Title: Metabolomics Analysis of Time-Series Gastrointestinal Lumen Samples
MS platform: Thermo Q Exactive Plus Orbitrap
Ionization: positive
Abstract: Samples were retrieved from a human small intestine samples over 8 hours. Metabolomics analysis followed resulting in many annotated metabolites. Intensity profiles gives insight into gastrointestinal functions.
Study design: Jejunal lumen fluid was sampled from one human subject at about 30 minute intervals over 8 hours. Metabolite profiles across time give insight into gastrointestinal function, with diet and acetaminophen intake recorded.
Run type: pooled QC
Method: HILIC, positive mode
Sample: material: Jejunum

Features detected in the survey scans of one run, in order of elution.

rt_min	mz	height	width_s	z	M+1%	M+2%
12.42	118.0866	2.2e6	7	-	-	-
12.42	139.1234	1.1e6	5	-	-	-
12.42	88.1123	6.9e5	5	-	-	-
12.42	214.0299	4.9e5	11	-	-	-
12.42	185.1655	2.3e5	95	-	-	-
12.42	60.0448	9.1e5	3	-	-	-
12.47	60.0448	8.0e5	5	-	-	-
12.47	77.0387	1.9e6	4	-	-	-
12.50	102.1280	2.3e6	5	-	-	-
12.50	88.1123	6.3e5	7	1	5	-
12.50	142.0042	2.2e5	6	-	-	-
12.54	60.0448	7.5e5	3	-	-	-
12.54	100.1123	3.7e5	33	-	-	-
12.54	114.1110	2.3e5	24	-	-	-
12.55	111.0920	1.6e6	15	-	-	-
12.55	122.0968	9.1e5	7	-	-	-
12.56	77.0387	1.9e6	4	-	-	-
12.56	141.9590	8.6e5	9	-	-	-
12.58	105.0450	2.4e5	23	-	-	-
12.59	77.0387	1.8e6	4	1	8	-
12.59	111.0920	1.5e6	9	-	-	-
12.59	88.1123	6.2e5	6	-	-	-
12.59	142.0042	2.4e5	34	-	-	-
12.61	122.0968	9.8e5	4	-	-	-
12.64	214.1449	6.1e5	9	-	-	-
12.64	125.9866	4.0e5	24	-	-	-
12.65	122.0967	9.3e5	3	-	-	-
12.66	118.0654	2.1e6	6	-	-	-
12.67	114.1110	2.5e5	43	-	-	-
12.68	102.1280	2.1e6	3	-	-	-
12.68	77.0387	1.6e6	3	-	-	-
12.69	77.0387	1.6e6	3	-	-	-
12.71	214.1451	5.7e5	4	-	-	-
12.72	88.1123	7.0e5	9	-	-	-
12.74	122.0967	1.0e6	4	-	-	-
12.74	141.9590	7.3e5	25	-	-	-
12.74	73.0843	2.8e5	27	-	-	-
12.74	77.0387	1.8e6	6	1	8	-
12.76	214.0300	5.0e5	12	-	-	-
12.76	214.1479	6.7e5	12	-	-	-
12.78	214.0361	4.7e5	4	-	-	-
12.79	118.0654	2.3e6	8	-	-	-
12.79	139.1234	1.3e6	32	-	-	-
12.79	90.0916	2.3e6	7	-	-	-
12.79	118.0865	1.8e6	6	-	-	-
12.79	145.1704	3.9e5	75	-	-	-
12.79	134.1180	3.7e5	97	-	-	-
12.79	117.1389	2.9e5	41	-	-	-
12.80	122.0967	1.1e6	3	-	-	-
12.80	114.0917	6.7e5	169	-	-	-
12.80	214.0328	6.6e5	16	1	12	-
12.80	61.0400	3.6e5	22	-	-	-
12.82	90.0916	2.2e6	2	-	-	-
12.83	102.1280	2.3e6	2	-	-	-
12.83	111.0920	1.6e6	9	-	-	-
12.83	116.1073	6.9e5	10	-	-	-
12.83	115.1233	5.5e5	4	-	-	-
12.85	102.1280	2.2e6	6	-	-	-
12.86	122.0968	1.1e6	2	-	-	-
12.86	75.1002	1.1e6	2	-	-	-
12.86	118.0654	2.5e6	8	-	-	-
12.86	102.1280	2.1e6	1	-	-	-
12.88	118.0655	2.1e6	2	-	-	-
12.88	75.1001	1.1e6	2	-	-	-
12.89	214.1504	4.8e5	2	-	-	-
12.89	111.0920	1.5e6	9	-	-	-
12.89	88.1123	5.5e5	4	-	-	-
12.89	101.0793	5.4e5	135	-	-	-
12.90	116.1073	6.5e5	5	-	-	-
12.90	77.0387	1.9e6	4	-	-	-
12.90	214.0360	3.6e5	2	-	-	-
12.93	102.1281	2.0e6	2	-	-	-
12.93	115.1233	5.8e5	11	-	-	-
12.95	60.0447	9.3e5	4	-	-	-
12.95	84.9599	2.8e5	22	-	-	-
12.95	122.0967	1.1e6	3	-	-	-
12.97	75.1000	1.0e6	3	-	-	-
12.98	214.1472	6.4e5	6	-	-	-
12.98	214.0297	4.5e5	7	-	-	-
12.98	77.0387	1.8e6	2	-	-	-
12.98	90.0916	1.6e6	3	-	-	-
12.99	118.0654	2.5e6	3	-	-	-
13.00	60.0448	8.1e5	3	-	-	-
13.00	88.1123	6.1e5	8	-	-	-
13.00	210.1976	2.3e5	117	-	-	-
13.02	122.0967	1.1e6	2	-	-	-
13.02	118.0865	1.5e6	4	-	-	-
13.02	214.1501	4.8e5	3	-	-	-
13.03	214.1442	4.3e5	1	-	-	-
13.04	139.1234	1.1e6	14	-	-	-
13.05	77.0387	1.8e6	6	1	8	-
13.06	90.0916	1.4e6	6	-	-	-
13.06	170.0968	2.8e5	272	1	10	-
13.07	118.0865	1.5e6	3	-	-	-
13.07	111.0920	1.4e6	8	-	-	-
13.08	88.1123	5.9e5	4	1	6	-
13.09	113.1076	2.5e6	6	-	-	-
13.11	118.0865	1.4e6	2	-	-	-
13.11	214.0302	5.1e5	6	-	-	-
13.12	122.0967	1.2e6	7	-	-	-
13.13	95.0494	5.2e5	2	-	-	-
13.13	101.0793	4.7e5	2	-	-	-
13.14	77.0386	1.7e6	2	1	8	-
13.14	83.0606	6.1e5	63	-	-	-
13.15	95.0494	4.9e5	1	-	-	-
13.15	141.9590	4.5e5	16	-	-	-
13.15	90.0916	1.2e6	4	-	-	-
13.16	214.1456	6.7e5	7	-	-	-
13.16	118.0656	2.2e6	2	-	-	-
13.16	101.0793	5.0e5	2	-	-	-
13.17	135.1019	5.7e5	61	-	-	-
13.17	61.0400	3.1e5	3	-	-	-
13.17	118.0865	1.4e6	4	-	-	-
13.17	111.0920	1.4e6	3	-	-	-
13.18	75.1000	9.4e5	2	-	-	-
13.18	167.1548	5.7e5	104	-	-	-
13.18	88.1123	5.4e5	4	-	-	-
13.19	214.0339	6.3e5	9	-	-	-
13.20	113.1076	2.5e6	2	-	-	-
13.20	214.1500	5.4e5	7	-	-	-
13.21	116.1073	5.1e5	10	-	-	-
13.21	90.0916	1.0e6	6	-	-	-
13.22	111.0920	1.4e6	7	-	-	-
13.22	75.1000	9.0e5	1	-	-	-
13.23	88.1123	5.1e5	3	-	-	-
13.24	90.0915	9.5e5	2	-	-	-
13.24	118.0654	2.4e6	2	-	-	-
13.24	60.0448	8.4e5	3	-	-	-
13.25	113.1076	2.3e6	4	-	-	-
13.25	77.0387	2.0e6	6	1	7	-
13.25	122.0968	1.2e6	1	-	-	-
13.25	214.1474	6.6e5	5	-	-	-
13.25	61.0400	3.1e5	6	-	-	-
13.26	139.1234	1.0e6	2	-	-	-
13.27	95.0494	5.2e5	27	-	-	-
13.29	214.0303	4.8e5	5	-	-	-
13.30	72.0810	2.5e6	2	-	-	-
13.30	122.0968	1.3e6	4	-	-	-
13.30	139.1234	1.1e6	12	-	-	-
13.30	88.1123	5.8e5	7	1	6	-
13.30	214.0358	4.1e5	2	-	-	-
13.30	113.1076	2.2e6	5	-	-	-
13.31	214.1505	4.7e5	2	-	-	-
13.31	61.0400	2.9e5	7	-	-	-
13.32	75.1000	8.6e5	2	-	-	-
13.34	118.0868	1.1e6	2	-	-	-
13.35	214.1455	6.1e5	2	-	-	-
13.36	163.1333	9.8e5	88	-	-	-
13.36	116.1073	4.1e5	11	-	-	-
13.36	118.0654	2.5e6	8	-	-	-
13.36	77.0387	1.7e6	2	-	-	-
13.36	102.1280	1.4e6	2	-	-	-
13.36	122.0968	1.4e6	5	-	-	-
13.37	111.0920	1.2e6	3	-	-	-
13.38	113.1078	2.1e6	2	-	-	-
13.39	72.0811	2.2e6	2	-	-	-
13.39	102.1280	1.6e6	4	-	-	-
13.39	111.0920	1.4e6	2	-	-	-
13.39	90.0916	6.4e5	2	-	-	-
13.40	83.0606	7.0e5	16	-	-	-
13.41	77.0387	1.9e6	4	1	7	-
13.42	122.0967	1.3e6	1	-	-	-
13.42	214.0327	6.4e5	10	-	-	-
13.42	214.1508	3.8e5	3	-	-	-
13.42	61.0400	3.1e5	12	-	-	-
13.42	111.0920	1.3e6	3	-	-	-
13.42	75.1000	8.4e5	6	-	-	-
13.43	83.0606	6.3e5	2	-	-	-
13.43	114.0917	5.9e5	5	1	6	-
13.43	122.0968	1.3e6	2	-	-	-
13.43	118.0655	2.2e6	2	-	-	-
13.44	214.0296	4.6e5	1	-	-	-
13.44	79.0214	2.5e5	20	-	-	-
13.45	72.0810	2.3e6	2	-	-	-
13.45	113.1076	2.1e6	1	-	-	-
13.45	60.0448	8.5e5	8	-	-	-
13.46	77.0387	1.6e6	2	-	-	-
13.47	122.0967	1.3e6	2	-	-	-
13.47	111.0920	1.1e6	2	-	-	-
13.47	113.1076	2.0e6	3	-	-	-
13.48	102.1280	1.3e6	3	-	-	-
13.48	88.1123	5.4e5	3	-	-	-
13.48	60.0448	8.4e5	3	1	8	-
13.49	122.0969	1.4e6	1	-	-	-
13.49	83.0606	6.9e5	3	-	-	-
13.50	214.1023	1.0e6	28	1	10	-
13.50	90.0916	5.1e5	7	-	-	-
13.50	118.0656	2.0e6	2	-	-	-
13.50	88.1123	5.1e5	1	-	-	-
13.51	116.1073	3.9e5	32	-	-	-
13.51	83.0606	6.6e5	3	1	5	-
13.52	102.1280	1.2e6	3	-	-	-
13.53	72.0810	1.9e6	3	-	-	-
13.54	60.0447	9.4e5	3	1	6	-
13.54	101.0793	4.8e5	4	-	-	-
13.55	111.0920	1.2e6	4	-	-	-
13.55	105.0450	2.2e5	24	-	-	-
13.56	113.1076	1.8e6	6	-	-	-
13.56	163.1333	9.5e5	22	-	-	-
13.56	214.0315	6.4e5	4	1	11	-
